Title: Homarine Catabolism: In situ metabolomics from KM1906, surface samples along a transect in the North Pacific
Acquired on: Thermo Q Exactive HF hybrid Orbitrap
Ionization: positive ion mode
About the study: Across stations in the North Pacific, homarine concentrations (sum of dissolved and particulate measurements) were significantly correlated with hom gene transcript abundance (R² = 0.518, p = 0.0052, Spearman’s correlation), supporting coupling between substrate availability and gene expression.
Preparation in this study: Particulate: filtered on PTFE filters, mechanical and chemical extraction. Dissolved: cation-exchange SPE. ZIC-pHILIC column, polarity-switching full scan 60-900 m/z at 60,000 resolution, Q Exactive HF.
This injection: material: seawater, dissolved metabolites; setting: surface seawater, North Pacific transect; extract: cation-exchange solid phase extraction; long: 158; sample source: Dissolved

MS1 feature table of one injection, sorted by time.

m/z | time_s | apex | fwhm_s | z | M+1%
340.036 | 699 | 1.9e4 | 9 | - | -
141.074 | 699 | 1.8e4 | 23 | - | -
648.962 | 699 | 1.7e4 | 14 | - | -
153.091 | 699 | 1.7e4 | 27 | - | -
415.017 | 700 | 3.9e4 | 15 | - | -
72.045 | 700 | 3.9e4 | 14 | - | -
530.992 | 700 | 3.4e4 | 15 | - | -
749.067 | 700 | 2.7e4 | 10 | - | -
473.056 | 700 | 2.7e4 | 14 | - | -
458.994 | 700 | 2.4e4 | 13 | - | -
234.134 | 700 | 2.0e4 | 47 | - | -
656.948 | 700 | 1.7e4 | 12 | - | -
416.051 | 700 | 5.0e4 | 17 | 1 | 26
510.008 | 700 | 1.8e4 | 7 | - | -
396.022 | 700 | 1.7e4 | 11 | - | -
60.058 | 701 | 5.3e4 | 46 | - | -
134.019 | 701 | 1.9e4 | 14 | - | -
188.128 | 701 | 1.8e4 | 18 | - | -
73.077 | 701 | 1.7e4 | 13 | - | -
634.966 | 702 | 2.5e4 | 15 | - | -
479.864 | 702 | 1.8e4 | 41 | - | -
131.082 | 704 | 2.4e4 | 20 | - | -
358.201 | 704 | 2.3e4 | 36 | - | -
366.109 | 704 | 1.9e4 | 50 | - | -
178.123 | 704 | 1.7e4 | 23 | - | -
142.948 | 705 | 1.8e4 | 14 | - | -
309.108 | 705 | 1.8e4 | 13 | - | -
127.087 | 705 | 1.7e4 | 47 | - | -
140.021 | 706 | 3.7e4 | 256 | - | -
181.122 | 706 | 2.7e4 | 38 | - | -
304.248 | 706 | 1.9e4 | 30 | - | -
87.045 | 708 | 1.9e4 | 17 | - | -
352.909 | 708 | 1.7e4 | 14 | - | -
221.088 | 710 | 2.4e4 | 20 | - | -
148.097 | 710 | 1.8e4 | 7 | - | -
350.960 | 711 | 4.1e4 | 13 | - | -
406.947 | 711 | 2.2e4 | 12 | - | -
143.011 | 711 | 2.2e4 | 68 | - | -
353.936 | 711 | 1.7e4 | 15 | - | -
259.943 | 712 | 6.5e4 | 20 | - | -
120.066 | 712 | 5.8e4 | 17 | - | -
193.971 | 712 | 4.6e4 | 18 | - | -
201.033 | 712 | 2.5e4 | 19 | - | -
328.978 | 712 | 2.4e4 | 22 | - | -
102.067 | 712 | 2.1e4 | 14 | - | -
118.050 | 712 | 1.9e4 | 10 | - | -
117.066 | 713 | 7.9e4 | 18 | - | -
225.016 | 713 | 2.5e4 | 18 | - | -
255.978 | 713 | 2.0e4 | 17 | - | -
325.915 | 713 | 2.0e4 | 22 | - | -
309.933 | 713 | 1.9e4 | 13 | - | -
381.298 | 713 | 1.9e4 | 26 | - | -
252.046 | 713 | 1.7e4 | 59 | - | -
159.996 | 714 | 1.1e5 | 17 | - | -
365.106 | 714 | 1.1e5 | 90 | - | -
180.062 | 714 | 8.4e4 | 17 | - | -
232.079 | 714 | 7.7e4 | 13 | - | -
260.977 | 714 | 5.9e4 | 20 | - | -
257.010 | 714 | 4.4e4 | 12 | - | -
277.098 | 714 | 2.6e4 | 113 | - | -
354.994 | 714 | 2.5e4 | 19 | - | -
390.969 | 714 | 2.1e4 | 8 | - | -
193.095 | 714 | 2.1e4 | 34 | - | -
195.005 | 715 | 9.9e4 | 20 | - | -
177.994 | 715 | 6.2e4 | 20 | - | -
230.045 | 715 | 5.0e4 | 10 | - | -
154.017 | 715 | 4.4e4 | 12 | - | -
179.028 | 715 | 4.3e4 | 20 | - | -
217.017 | 715 | 3.9e4 | 11 | - | -
316.964 | 715 | 3.5e4 | 10 | - | -
247.028 | 715 | 3.1e4 | 10 | - | -
235.015 | 715 | 2.8e4 | 10 | - | -
334.982 | 715 | 2.3e4 | 21 | - | -
289.122 | 715 | 2.1e4 | 12 | - | -
260.055 | 715 | 1.8e4 | 13 | - | -
227.579 | 715 | 1.7e4 | 34 | - | -
331.932 | 715 | 1.7e4 | 18 | - | -
315.950 | 715 | 6.8e4 | 14 | - | -
254.061 | 715 | 4.0e4 | 14 | - | -
252.027 | 715 | 3.6e4 | 14 | - | -
326.020 | 715 | 3.4e4 | 18 | - | -
552.871 | 715 | 3.0e4 | 14 | - | -
236.049 | 715 | 2.8e4 | 10 | - | -
88.040 | 715 | 2.8e4 | 20 | - | -
322.982 | 715 | 2.5e4 | 11 | - | -
153.979 | 715 | 2.0e4 | 19 | - | -
478.865 | 717 | 5.5e4 | 35 | 1 | 36
265.960 | 717 | 4.7e4 | 20 | - | -
225.967 | 717 | 4.5e4 | 19 | - | -
237.066 | 717 | 4.2e4 | 16 | - | -
371.908 | 717 | 1.7e4 | 15 | - | -
372.942 | 717 | 2.9e4 | 15 | - | -
205.971 | 717 | 2.0e4 | 20 | - | -
126.053 | 717 | 1.9e4 | 35 | - | -
355.931 | 717 | 1.7e4 | 19 | - | -
219.951 | 718 | 3.8e4 | 19 | - | -
188.948 | 718 | 1.9e4 | 38 | - | -
378.905 | 718 | 1.7e4 | 17 | - | -
210.930 | 722 | 1.8e4 | 31 | - | -
475.893 | 722 | 1.7e4 | 27 | - | -
122.071 | 722 | 1.7e4 | 21 | - | -
107.061 | 723 | 2.7e4 | 11 | - | -
387.972 | 723 | 1.7e4 | 10 | - | -
96.056 | 724 | 4.8e4 | 9 | - | -
85.051 | 724 | 4.6e4 | 8 | - | -
120.056 | 724 | 3.9e4 | 18 | - | -
69.045 | 725 | 3.7e4 | 13 | - | -
334.090 | 725 | 2.5e4 | 30 | - | -
70.041 | 725 | 2.3e4 | 12 | - | -
456.883 | 725 | 2.0e4 | 34 | - | -
304.900 | 725 | 1.7e4 | 41 | - | -
102.055 | 726 | 5.1e4 | 14 | - | -
315.921 | 726 | 4.9e4 | 28 | - | -
249.016 | 726 | 2.7e4 | 15 | - | -
171.959 | 726 | 2.4e4 | 33 | - | -
227.034 | 726 | 2.4e4 | 10 | - | -
180.049 | 726 | 2.1e4 | 17 | - | -
422.870 | 726 | 2.0e4 | 41 | - | -
142.996 | 726 | 1.9e4 | 40 | - | -
212.033 | 726 | 1.8e4 | 7 | - | -
202.933 | 726 | 1.7e4 | 29 | - | -
214.006 | 727 | 8.1e4 | 13 | - | -
253.999 | 727 | 4.2e4 | 12 | - | -
77.039 | 727 | 2.9e4 | 17 | - | -
251.985 | 727 | 2.0e4 | 32 | - | -
130.958 | 728 | 1.9e4 | 15 | - | -
247.982 | 728 | 1.9e4 | 10 | - | -
165.068 | 729 | 3.0e4 | 116 | - | -
319.971 | 729 | 2.1e4 | 9 | - | -
212.936 | 729 | 1.7e4 | 19 | - | -
375.887 | 730 | 2.0e4 | 28 | - | -
226.037 | 730 | 1.7e4 | 9 | - | -
113.071 | 731 | 2.7e4 | 25 | - | -
198.085 | 732 | 1.1e5 | 15 | - | -
159.076 | 732 | 9.1e4 | 16 | - | -
299.943 | 732 | 2.5e4 | 27 | - | -
416.847 | 732 | 1.9e4 | 20 | - | -
116.053 | 732 | 1.8e4 | 87 | - | -
183.161 | 732 | 1.7e4 | 9 | - | -
157.028 | 733 | 4.8e4 | 247 | - | -
112.087 | 733 | 1.8e4 | 31 | - | -
353.906 | 734 | 2.7e4 | 25 | - | -
380.858 | 734 | 2.0e4 | 17 | - | -
82.014 | 734 | 1.8e4 | 33 | - | -
184.073 | 734 | 1.7e4 | 19 | - | -
198.950 | 735 | 2.5e4 | 32 | - | -
298.909 | 735 | 2.5e4 | 27 | - | -
94.046 | 735 | 2.2e4 | 5 | - | -
212.986 | 735 | 1.9e4 | 23 | - | -
358.877 | 735 | 1.8e4 | 25 | - | -
300.885 | 736 | 7.9e4 | 25 | - | -
274.910 | 736 | 2.8e4 | 17 | - | -
296.918 | 736 | 2.6e4 | 10 | - | -
353.936 | 736 | 2.3e4 | 171 | - | -
333.056 | 736 | 2.2e4 | 40 | - | -
186.149 | 736 | 1.7e4 | 39 | - | -
259.951 | 736 | 1.7e4 | 21 | - | -
268.893 | 737 | 4.6e4 | 28 | - | -
88.040 | 737 | 1.8e4 | 14 | - | -
218.895 | 737 | 1.8e4 | 26 | - | -
239.983 | 737 | 1.7e4 | 11 | - | -
162.076 | 738 | 3.3e4 | 16 | - | -
314.886 | 738 | 2.3e4 | 25 | - | -
375.116 | 738 | 1.8e4 | 37 | - | -
178.009 | 739 | 9.1e4 | 11 | - | -
199.991 | 739 | 4.8e4 | 11 | - | -
129.957 | 740 | 2.0e4 | 50 | - | -
92.071 | 741 | 2.3e4 | 115 | - | -
89.060 | 741 | 1.9e4 | 6 | - | -
151.097 | 741 | 1.7e4 | 61 | - | -
206.102 | 742 | 2.0e4 | 17 | - | -
127.087 | 742 | 2.0e4 | 36 | - | -
77.039 | 743 | 3.1e4 | 9 | - | -
128.107 | 743 | 1.7e4 | 18 | - | -
101.079 | 743 | 1.7e4 | 38 | - | -
211.042 | 744 | 5.5e4 | 19 | - | -
161.128 | 745 | 2.1e4 | 87 | - | -
435.105 | 745 | 1.7e4 | 9 | - | -
73.077 | 745 | 1.7e4 | 77 | - | -
418.159 | 746 | 5.2e4 | 15 | - | -
337.153 | 746 | 4.5e4 | 14 | - | -
415.102 | 746 | 2.3e4 | 11 | - | -
455.123 | 746 | 2.2e4 | 15 | - | -
649.108 | 746 | 2.1e4 | 17 | - | -
532.165 | 746 | 2.0e4 | 6 | - | -
521.057 | 746 | 1.7e4 | 10 | - | -
474.130 | 746 | 1.7e4 | 10 | - | -
433.103 | 747 | 8.9e4 | 16 | - | -
629.092 | 747 | 3.6e4 | 14 | - | -
375.139 | 747 | 3.2e4 | 15 | - | -
455.085 | 747 | 2.9e4 | 16 | - | -
439.108 | 747 | 2.0e4 | 12 | - | -
482.107 | 747 | 2.0e4 | 13 | - | -
193.095 | 747 | 1.7e4 | 41 | - | -
400.221 | 747 | 5.6e4 | 14 | - | -
398.124 | 747 | 4.9e4 | 17 | - | -
460.125 | 747 | 4.2e4 | 13 | - | -
495.116 | 747 | 3.7e4 | 14 | - | -
815.284 | 747 | 3.6e4 | 8 | - | -
730.299 | 747 | 3.6e4 | 11 | - | -
